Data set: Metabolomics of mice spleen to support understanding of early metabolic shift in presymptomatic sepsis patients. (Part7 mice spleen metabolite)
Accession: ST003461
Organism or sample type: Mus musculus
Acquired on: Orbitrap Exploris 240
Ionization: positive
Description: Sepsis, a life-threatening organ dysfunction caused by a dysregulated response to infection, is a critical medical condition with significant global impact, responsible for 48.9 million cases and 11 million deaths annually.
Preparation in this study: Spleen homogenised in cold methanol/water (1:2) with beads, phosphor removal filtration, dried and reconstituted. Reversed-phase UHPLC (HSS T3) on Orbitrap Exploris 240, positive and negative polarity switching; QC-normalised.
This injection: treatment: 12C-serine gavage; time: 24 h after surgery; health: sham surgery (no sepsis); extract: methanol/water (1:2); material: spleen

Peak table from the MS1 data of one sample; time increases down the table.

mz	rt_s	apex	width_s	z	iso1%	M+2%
716.864	450	1.9e6	3	-	-	-
78.238	450	1.7e6	3	-	-	-
955.816	450	1.6e6	2	-	-	-
775.233	450	1.5e6	3	-	-	-
551.028	450	1.3e6	3	-	-	-
646.529	450	1.2e6	3	-	-	-
202.078	451	2.4e6	9	-	-	-
965.493	451	2.1e6	3	2	75	-
945.503	451	1.7e6	4	-	-	-
708.879	451	1.7e6	3	-	-	-
965.240	451	1.4e6	3	2	175	-
856.469	451	1.2e6	3	3	136	-
203.086	451	7.3e5	9	-	-	-
853.181	451	6.2e5	5	-	-	-
155.107	451	6.5e5	7	-	-	-
293.196	451	5.0e5	3	-	-	-
212.165	453	1.4e6	3	-	-	-
236.072	454	1.5e6	3	-	-	-
158.027	454	1.5e6	3	-	-	-
780.428	454	3.8e5	3	-	-	-
197.152	455	7.1e5	3	-	-	-
83.085	455	4.9e5	3	-	-	-
214.180	455	2.1e6	3	-	-	-
287.149	455	2.1e6	3	-	-	-
268.188	455	8.7e5	3	-	-	-
620.022	455	8.5e5	3	-	-	-
891.155	455	8.4e5	3	1	59	-
891.824	455	8.0e5	3	-	-	-
236.162	455	5.7e5	3	-	-	-
209.154	455	3.0e5	11	-	-	-
743.825	456	9.9e5	3	-	-	-
619.855	456	9.6e5	3	-	-	-
207.138	457	1.7e6	3	-	-	-
216.196	457	8.8e5	3	-	-	-
247.130	457	6.7e5	3	-	-	-
823.257	457	6.7e5	3	-	-	-
238.179	457	4.7e5	5	-	-	-
217.143	457	3.8e5	6	-	-	-
185.117	457	3.8e5	7	-	-	-
669.370	457	1.6e6	3	-	-	-
